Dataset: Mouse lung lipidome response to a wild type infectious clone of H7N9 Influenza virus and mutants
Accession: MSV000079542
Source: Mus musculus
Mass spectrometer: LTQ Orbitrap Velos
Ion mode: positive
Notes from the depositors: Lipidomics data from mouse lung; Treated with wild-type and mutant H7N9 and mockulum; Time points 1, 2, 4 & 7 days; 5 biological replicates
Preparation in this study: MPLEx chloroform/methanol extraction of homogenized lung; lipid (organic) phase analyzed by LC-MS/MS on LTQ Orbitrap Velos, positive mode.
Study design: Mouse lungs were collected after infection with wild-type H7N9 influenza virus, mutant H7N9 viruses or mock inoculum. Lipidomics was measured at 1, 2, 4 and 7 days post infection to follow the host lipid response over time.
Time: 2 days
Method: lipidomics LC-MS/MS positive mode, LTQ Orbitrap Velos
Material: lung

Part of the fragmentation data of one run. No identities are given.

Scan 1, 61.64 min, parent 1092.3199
strong (>30%): 1043.2329 1057.2122
medium (5-30%): 506.1598

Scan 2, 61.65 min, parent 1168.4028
strong (>30%): 1152.1458 1105.9684 835.8363 1109.9802 1150.9615 1109.0187 803.9911 1134.1633 491.3529 839.3701 813.7577
medium (5-30%): 917.5752 420.3043 863.7035

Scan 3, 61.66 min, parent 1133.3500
strong (>30%): 1116.1827 651.8373 913.1670 1072.7666 1114.9391
medium (5-30%): 1071.2400 1097.6740 522.3481 970.8405 432.0165 629.7864 618.8075 1000.5072 824.9143

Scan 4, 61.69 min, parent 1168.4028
strong (>30%): 1151.1202 1150.1379 1012.8335
medium (5-30%): 1124.3463 1107.8961 586.5995 1134.1370 900.8958 460.3395 956.6056 1064.1241 1152.8671 700.0842 1068.7542

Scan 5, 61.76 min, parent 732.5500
strong (>30%): 184.0327 591.6165
medium (5-30%): 393.3289 714.7140 394.2870 365.2750 364.2706 392.3100 366.2708
weak (<5%): 592.3462 715.6594 340.2983 368.3328 341.3713

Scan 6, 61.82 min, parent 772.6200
strong (>30%): 184.0400 631.6378
medium (5-30%): 549.5310 516.4198 536.4192 518.4338 534.4206 754.7179 532.4774 713.5334
weak (<5%): 729.6296 712.7211 544.5414 753.7668

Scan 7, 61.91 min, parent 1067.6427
strong (>30%): 843.3951 787.3316 899.4575
medium (5-30%): 731.2700 955.5200
weak (<5%): 675.2069

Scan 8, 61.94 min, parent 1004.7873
strong (>30%): 986.9523 624.5533 723.5851 944.8125
medium (5-30%): 836.8157 924.0376 941.9637 854.7930 402.2720 601.4236 960.7368 945.8260 813.5529 927.5641

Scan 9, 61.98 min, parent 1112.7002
strong (>30%): 955.5173 899.4540 843.3954
medium (5-30%): 1011.5801 787.3293 184.0709 611.9989 739.6771 518.9923
weak (<5%): 982.8849 378.0143 546.9415 401.4469 689.9075

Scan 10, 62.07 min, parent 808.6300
strong (>30%): 417.3366 184.0734
medium (5-30%): 392.2928 625.5127 294.3156
weak (<5%): 146.9819 419.3528 749.4908 121.1014 667.6028 95.0857 389.3046 603.5341 107.0857

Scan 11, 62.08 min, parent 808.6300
strong (>30%): 392.2852 417.3289
medium (5-30%): 667.6371 790.6565 749.5746 748.6022
weak (<5%): 390.2741 294.2567 420.3143 393.1418 184.0300 625.5654 446.3272 623.6044

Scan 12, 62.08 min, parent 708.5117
strong (>30%): 495.2664 551.3287
medium (5-30%): 439.2036 184.0734 607.3910
weak (<5%): 185.0769 383.1411

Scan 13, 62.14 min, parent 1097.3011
strong (>30%): 1040.7225 1079.0560 1041.7018 1079.9944
medium (5-30%): 608.5527 607.4780 835.7668 1039.8088 1009.6765 1037.8942 1060.9890 495.2878 1002.9420 1075.4719

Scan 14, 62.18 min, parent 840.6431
strong (>30%): 655.6108 183.9763
medium (5-30%): 780.6542
weak (<5%): 781.6382 656.5805 822.7236 654.8002 793.6097 782.6278 184.8476 810.8527

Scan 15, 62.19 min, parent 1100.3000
strong (>30%): 882.0204 1081.8792 1040.1975 1083.2104 819.7753 870.7500 1012.5487 1046.9161 459.1845 478.0065 1019.8940 895.7568 658.7429 355.0648

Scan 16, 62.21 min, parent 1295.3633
strong (>30%): 1260.5419 1261.4266 503.1259 429.0961
medium (5-30%): 356.1638 355.1915 281.0818 1127.7468 957.7198 505.2003 611.9623 982.6541 282.9373 504.1470

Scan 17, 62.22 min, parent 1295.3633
strong (>30%): 1260.2943
medium (5-30%): 503.2134 1259.3091 355.1490 429.0637 370.1417 430.4787 1022.4978 1238.1150 445.1729 890.3513 753.7966 907.1643
weak (<5%): 1043.6189

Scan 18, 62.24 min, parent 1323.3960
strong (>30%): 429.1174 1261.3771 431.2960 355.1305 356.0870 281.1179 430.0509 503.2409 324.9399 504.1805
medium (5-30%): 445.1553 505.1486 415.2385 1259.0020

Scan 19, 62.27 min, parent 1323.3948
strong (>30%): 355.1461 430.1698 429.1573 504.1631 1260.4935 341.1391 1119.9274
medium (5-30%): 356.0073 1259.6777 281.1028 445.1934 503.1082 1116.7043 371.0979

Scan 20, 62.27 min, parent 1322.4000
strong (>30%): 1259.3943 355.0938 429.0576 503.1299 445.0377 341.0517
medium (5-30%): 577.2332 1258.7606 280.9915 325.6803 1037.3940 1119.8580 593.1340 431.2010

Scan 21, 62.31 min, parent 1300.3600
strong (>30%): 1265.2891

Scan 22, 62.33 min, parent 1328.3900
strong (>30%): 1265.3540 431.1588 356.0288 355.2259 358.1134 507.0837 1264.7277 357.0416 1072.2035 430.0573 433.0586
medium (5-30%): 344.2007 447.2356 1298.4116

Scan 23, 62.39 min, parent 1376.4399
strong (>30%): 1358.4932 1316.3562 1026.0907 1274.5289
medium (5-30%): 1342.4446 1173.0856 809.9359 1010.8883 1012.0469 589.6069 1340.1238 787.6555

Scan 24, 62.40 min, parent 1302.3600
strong (>30%): 1302.4084 1301.4547

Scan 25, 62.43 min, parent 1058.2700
strong (>30%): 355.1691 371.0916 445.1646 373.1920 341.0752 447.2365 357.1394 372.1230 356.1408 266.9615 431.1694 281.0820
medium (5-30%): 429.0769 430.0732

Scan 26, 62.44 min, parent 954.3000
strong (>30%): 237.0793
medium (5-30%): 239.0759 238.0799 223.0632
weak (<5%): 731.2690 369.7605 144.8408 305.9442 521.8292 665.1193 108.9946 873.8501 231.2136 131.8513

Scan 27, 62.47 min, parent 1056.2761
strong (>30%): 355.1173 371.1041 445.1665 446.1260 341.0525 356.1708 372.1981 281.0202
medium (5-30%): 266.9508 342.0804 429.1165 430.1161 520.1334 504.2607

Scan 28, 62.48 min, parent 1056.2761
strong (>30%): 355.0313 371.0564 445.0823 429.0670 340.9351 281.0034
medium (5-30%): 519.0764 266.9735 325.0250 503.1581 250.9914 1039.1266 1038.1270 297.0815

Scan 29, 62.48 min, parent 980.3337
strong (>30%): 903.3152 600.6033 503.1265 962.0333 599.7411 963.0000
medium (5-30%): 920.8542 428.8749 281.1357 788.7018 341.1027 403.4229 798.8854 835.7556

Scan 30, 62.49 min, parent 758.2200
strong (>30%): 299.0623 281.0516 184.0735 415.0374 359.0292 355.0705 149.0451 341.0185 221.0846 429.0894
medium (5-30%): 225.0432 239.0952 503.1078 167.0556

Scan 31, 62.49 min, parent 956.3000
strong (>30%): 900.4599 844.3973 899.4571 843.3947
medium (5-30%): 824.4269 787.3307 788.3343 823.4228 732.2712
weak (<5%): 731.2714 767.3530 768.3748

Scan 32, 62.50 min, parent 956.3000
strong (>30%): 907.1785 900.5469 899.5443
weak (<5%): 237.1020 239.0871 238.0094 905.6442 907.9336 843.5219 844.5015

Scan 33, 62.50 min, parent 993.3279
strong (>30%): 977.0060 975.9127 493.4811 934.3900 936.3740
medium (5-30%): 918.8444 829.7119 615.5425 494.4365 811.9351 756.6116 921.0736 477.3630 899.9116

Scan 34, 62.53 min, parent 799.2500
strong (>30%): 184.0067
medium (5-30%): 739.5194 657.6505 781.7920 658.7090 755.4316 740.5475 780.9703
weak (<5%): 756.5563 184.8514 558.4805 571.5452 615.6708 769.8910

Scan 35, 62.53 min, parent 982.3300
strong (>30%): 835.8553 905.2755 836.8762 923.8090
medium (5-30%): 964.0852 281.0591 533.5973 919.9728 431.0890 964.8997 882.1066 921.9299 777.7131 898.8655

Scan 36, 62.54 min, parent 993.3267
strong (>30%): 493.5657 976.0029 935.7614 975.0305 615.6599 810.8453 829.9324 934.7068 494.4980 547.4806 961.9690 933.8182 416.3361 950.7313

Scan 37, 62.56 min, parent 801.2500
strong (>30%): 659.6913 184.0292 660.6791
medium (5-30%): 782.8064 185.0143 783.7814 741.5850 757.6877
weak (<5%): 758.5632 638.8147 549.5598 677.7373 544.5750 742.7125

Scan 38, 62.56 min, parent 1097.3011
strong (>30%): 836.7378 1081.0898 1001.9635 1042.1713 908.9910 1040.7753 825.5759 629.7289 298.1959 859.7040 891.6428 896.9913 892.5459 349.3318

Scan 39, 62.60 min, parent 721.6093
strong (>30%): 183.9908 721.6188
medium (5-30%): 184.9890 580.6520 703.4734 661.6395 676.7439 623.5612
weak (<5%): 578.5969 597.5493 704.7026 658.5703 579.6453 665.5181

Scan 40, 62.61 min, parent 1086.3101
strong (>30%): 1068.0049 371.1707 447.0239
medium (5-30%): 355.1351 1069.0568 341.0742 429.1049 444.9860 281.1096 1051.0594 266.9300 481.2958 357.1926 602.4957

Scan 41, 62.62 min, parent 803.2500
strong (>30%): 184.0627 759.6085
medium (5-30%): 760.6240 744.6669 661.7821 679.7787 185.1021 678.6849 662.6528
weak (<5%): 784.8164 743.6587 785.7672 372.1209 680.8247

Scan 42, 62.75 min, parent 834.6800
strong (>30%): 776.6490
medium (5-30%): 775.6583 774.6531 446.3177 649.5942 652.6384
weak (<5%): 747.5469 816.6412 389.2897

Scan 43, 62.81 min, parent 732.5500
strong (>30%): 184.0414 364.2739 591.6174 420.3466
medium (5-30%): 714.6346 392.2745 369.3212 393.3059 365.2542 313.2727
weak (<5%): 341.3358 394.2838 715.6779 366.3694

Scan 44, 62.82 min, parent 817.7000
strong (>30%): 184.0733
medium (5-30%): 185.0769 186.0778
weak (<5%): 124.9998

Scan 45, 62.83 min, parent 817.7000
strong (>30%): 183.9514
medium (5-30%): 184.9738 799.7358 798.7332 185.9647 758.6849
weak (<5%): 757.7197 774.5963

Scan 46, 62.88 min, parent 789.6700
strong (>30%): 184.0291
medium (5-30%): 185.0423 771.7018
weak (<5%): 186.0273 770.7839

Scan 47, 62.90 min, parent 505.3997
strong (>30%): 487.5198 460.3823 488.4091 281.0825
medium (5-30%): 283.0344 447.3777 282.0698 489.2391 445.4341 417.1992 469.4793 444.4575 341.3478 424.3738

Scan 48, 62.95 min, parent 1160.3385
strong (>30%): 1112.2673 429.1537 1126.3571 355.1020 430.1033
medium (5-30%): 356.1110 1111.6433 1110.6838 281.0739 503.1608 341.0232 504.2606 282.0491 756.1913

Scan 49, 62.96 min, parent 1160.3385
strong (>30%): 1111.3212 355.0447 429.0637 1125.2728 1110.6694 503.1167
medium (5-30%): 341.1216 281.0875 445.0955 577.1219 371.0815 1109.4437 267.0333 1095.3600

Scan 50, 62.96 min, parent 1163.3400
strong (>30%): 1114.4019 1128.2430
medium (5-30%): 429.0487 430.1126 355.1077 1113.7881 357.0202 356.0296 1112.8370 431.1163 503.1623 281.1242 506.0818 504.1699

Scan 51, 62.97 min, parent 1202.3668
strong (>30%): 1185.9325 1143.8589 1170.7578 341.0950 1020.7887 388.4377 1039.2570 1127.1986 671.8951 883.8044 1057.9836 919.8868 1113.0835 807.0812

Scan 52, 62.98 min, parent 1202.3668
strong (>30%): 1184.2783 1143.9874 835.7360 1185.3936 1144.8495 1122.3090 1160.3221 1167.2454 900.2136
medium (5-30%): 1156.8347 1140.8256 859.0557 993.8865 1115.8311

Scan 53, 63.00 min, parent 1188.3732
strong (>30%): 429.2023 355.0411 430.1999 356.0901 281.0887 1112.2158 503.2090
medium (5-30%): 1126.4113 341.0784 504.2451 445.3593 282.1384 578.1536 267.1917

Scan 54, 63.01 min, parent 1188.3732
strong (>30%): 429.0344 355.0410
medium (5-30%): 1111.3669 503.0663 280.9629 1125.2745 340.9944 445.1941 371.1823 577.1282 267.0236 415.0436 325.0543 326.9885

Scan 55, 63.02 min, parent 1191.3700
strong (>30%): 1114.3053 355.1049 429.0984 1128.2682 356.1213 430.1921 357.1776 432.2196 431.0480 503.2764 505.2768
medium (5-30%): 504.2392 341.0679 371.2043

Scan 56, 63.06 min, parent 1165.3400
strong (>30%): 1165.3572
medium (5-30%): 1116.1885 1130.2650
weak (<5%): 432.0826 357.1121 431.1418 430.1484 429.1486 356.0972 355.0680 505.1113 358.0389 359.1070 503.3086

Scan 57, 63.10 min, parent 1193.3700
strong (>30%): 1116.4321 431.1573 429.2230 430.1733 432.1151 357.0545 1130.4452
medium (5-30%): 282.9859 340.9037 355.0530 503.1665 355.9597 357.9463 505.2569

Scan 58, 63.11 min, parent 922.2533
strong (>30%): 237.0565
medium (5-30%): 429.0532 311.0822 371.0755 355.0505 445.2383 207.0484 607.1580 459.1401 385.1393 281.0084 533.1825 341.0245 519.2050

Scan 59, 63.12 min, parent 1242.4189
strong (>30%): 1224.9988 821.2303 1209.0281 1225.8508 835.7161 1155.1465
medium (5-30%): 777.6248 914.7926 1015.8718 640.8586 618.5185 876.5228 1074.6691 974.7815

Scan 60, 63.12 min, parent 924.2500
strong (>30%): 237.0793
medium (5-30%): 238.0798 239.0757 223.0620 591.9700 729.3514 388.8809 773.6638 489.5836 481.7780 445.3943 831.0230 141.0714 226.0180

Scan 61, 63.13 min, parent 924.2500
strong (>30%): 236.9889
medium (5-30%): 238.0369 239.0647 311.0714 905.9502 371.0665 431.0575 312.1234 206.9579 446.1192 208.9926 430.1423 357.0696
weak (<5%): 355.0887

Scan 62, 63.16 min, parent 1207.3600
strong (>30%): 1189.4464 1043.0193 799.7156 892.2380 575.5349 735.5619 803.6580 1190.4364 1059.3230 915.5828 896.0469 834.1532 1148.9064 829.6459

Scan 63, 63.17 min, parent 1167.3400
strong (>30%): 1151.2841 1155.6619 1152.2789 669.3235 1159.6926 217.8208 327.6967 542.5258 648.2642

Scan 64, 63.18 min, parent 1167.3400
strong (>30%): 1167.3431
weak (<5%): 1118.2975 1149.0599

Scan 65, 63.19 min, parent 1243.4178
strong (>30%): 1227.2407 1185.1279 1083.9698 945.9130 1186.0631 1228.2836 533.2904 390.1942 640.3828 646.4113 1114.1658 814.6425 1036.9961 375.2745

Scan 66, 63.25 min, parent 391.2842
strong (>30%): 279.0964 148.9566 113.0798
medium (5-30%): 261.0459 166.9594 373.3156
weak (<5%): 294.3378 293.3063

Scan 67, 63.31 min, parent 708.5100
strong (>30%): 551.3281 607.3912 495.2660
medium (5-30%): 184.0732 663.4532
weak (<5%): 185.0772 439.1991 186.0782 408.3237

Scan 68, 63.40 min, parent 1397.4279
strong (>30%): 355.1342 1380.2343 549.6493 771.4363 504.2736 1036.9413 1135.9924 804.0410 431.1267 822.3220
medium (5-30%): 853.5803 1039.8326 1112.4368 1352.5807

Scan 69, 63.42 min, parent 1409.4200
strong (>30%): 1365.0116 1225.8143 1349.9237 625.3655 821.4662 1391.5099 789.4600 581.0233 623.7765 587.7081 1013.1774
medium (5-30%): 845.6200 1295.2601 941.3069

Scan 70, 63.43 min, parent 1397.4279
strong (>30%): 1137.8708 574.6979 846.3132 1037.0314 1378.7228 947.7631 1337.2788 297.0921 1224.0369 850.8522 824.6805 575.4491 938.1194 355.9239

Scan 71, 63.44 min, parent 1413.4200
strong (>30%): 1353.6105 1392.2881 1339.3541 1352.2889 1377.3938 1128.8362 1355.2537 1117.1608
medium (5-30%): 1075.1537 829.5100 579.3228 1191.4894 1239.3373 844.6741

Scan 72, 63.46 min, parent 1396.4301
strong (>30%): 847.3800 1336.3381 821.5033 1350.6660 1378.7646 1030.8291 1121.9803 1333.3434 548.7787 1364.2498 822.6295 1338.3359 1351.3322 823.6892

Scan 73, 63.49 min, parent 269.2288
strong (>30%): 213.1532 175.1360 199.1243 189.1684 93.0964 227.1572
medium (5-30%): 173.1272 177.1514 159.1148 187.1140 251.1887 95.1052 119.0698 107.0921

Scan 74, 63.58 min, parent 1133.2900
strong (>30%): 355.0515 372.1631 371.1102 430.0572 446.1245 355.9967 373.1231 357.0125 447.1525 341.9704 445.1038 341.0224 429.0611 448.1509

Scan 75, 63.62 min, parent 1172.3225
strong (>30%): 1155.0217 1092.2448 1010.8613 363.0772 1025.1736 554.7285 1155.6302 1005.7114 247.9790 884.0135 281.0852 547.3998 901.9427 467.4726

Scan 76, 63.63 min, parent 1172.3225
strong (>30%): 1155.0621 1154.1586 1127.0844 1112.1577 887.8770
medium (5-30%): 756.6230 1045.1814 836.9524 1096.8961 882.0409 668.8569 1012.5444 485.4455 1053.7014

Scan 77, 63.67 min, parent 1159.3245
strong (>30%): 371.1307 1141.4207 355.1064 520.2548 341.0180 430.1650 356.2121 267.0861 1095.9639 446.2156 372.0861 811.8552 429.1085 997.0934

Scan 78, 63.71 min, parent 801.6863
strong (>30%): 184.0371 545.4528
medium (5-30%): 578.5894 783.7706 544.4691 537.4447 536.4412 577.5841 519.4398 563.4589 518.4388 660.6519 562.4518
weak (<5%): 573.5259

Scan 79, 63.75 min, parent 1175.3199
strong (>30%): 894.3805 429.0338 994.8379 1156.9636 517.6110 549.2246 603.6873 643.6568 503.1698 1075.0459 344.0106 1003.2064 1042.0321 566.3671

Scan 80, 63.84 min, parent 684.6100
strong (>30%): 429.0891
medium (5-30%): 551.5282 666.7008 355.0724 341.0175 411.3546 410.3274 430.1786 523.5933 412.3627 550.5465 439.3774 667.6083 413.3640

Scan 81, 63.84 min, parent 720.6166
strong (>30%): 184.0733
medium (5-30%): 423.3474 421.3315 601.5189
weak (<5%): 95.0857 263.2370 109.1013 265.2527 121.1012 135.1170 124.9999 123.1170 185.0769 407.3151

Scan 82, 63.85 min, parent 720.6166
strong (>30%): 601.5555 703.5972 421.3492 423.3478
medium (5-30%): 184.0016 615.5652 685.6261 587.5763 407.3448
weak (<5%): 435.3379 579.6030 263.2002 602.4996

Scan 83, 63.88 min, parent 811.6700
strong (>30%): 752.6696 751.6940
medium (5-30%): 184.0224 670.7002 793.7627 628.6761
weak (<5%): 627.6506 750.7572 392.3428 669.6538 753.6818 393.3565 630.7395

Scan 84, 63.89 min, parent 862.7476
strong (>30%): 803.6680 799.7333 677.6411 563.4984 775.5637
medium (5-30%): 844.6316 575.6113 721.7001 547.5183 589.5375 802.9829 655.7289 679.7072 549.5464

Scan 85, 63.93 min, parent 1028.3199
strong (>30%): 237.0794
medium (5-30%): 238.0796 239.0757 223.0632 311.0993 163.0606
weak (<5%): 225.0442

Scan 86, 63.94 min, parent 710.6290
strong (>30%): 665.5380
medium (5-30%): 664.6370 549.6361 438.4159 693.6653 692.6440 647.5048
weak (<5%): 439.4281 609.5254 548.5637 437.4650 586.6346 424.5181

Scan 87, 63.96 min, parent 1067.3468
strong (>30%): 1011.6903 757.6370 1048.9832 1049.9847 758.5143 635.5432 430.3449 785.6488 1008.0850 1007.2253
medium (5-30%): 786.6561 417.3578 980.0789 459.4579

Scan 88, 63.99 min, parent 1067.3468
strong (>30%): 1050.9895 636.5512 913.7638 894.0773 1013.7853 1052.0807 809.8864 862.4656 786.8047 758.8165 533.4617 687.2083 1012.9908 838.8851

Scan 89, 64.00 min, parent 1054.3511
strong (>30%): 977.3164 1036.1639 1037.0022 355.1348
medium (5-30%): 402.2838 773.6611 995.8145 772.6771 1018.4814 971.6709 1035.4329 994.7737 771.7543 428.3359

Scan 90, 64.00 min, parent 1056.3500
strong (>30%): 979.3389 978.4822 649.5920
medium (5-30%): 651.5707 1039.3049 1038.1213 340.9834 1019.8319 894.0293 959.0345 969.0992 975.9462 357.0390 776.0830

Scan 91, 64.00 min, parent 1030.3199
strong (>30%): 237.0791 239.0763 238.0798
medium (5-30%): 223.0645 225.0609
weak (<5%): 737.4588 585.0585 343.7971 225.0431 655.9076 722.6276 561.4326 276.7021 563.2296
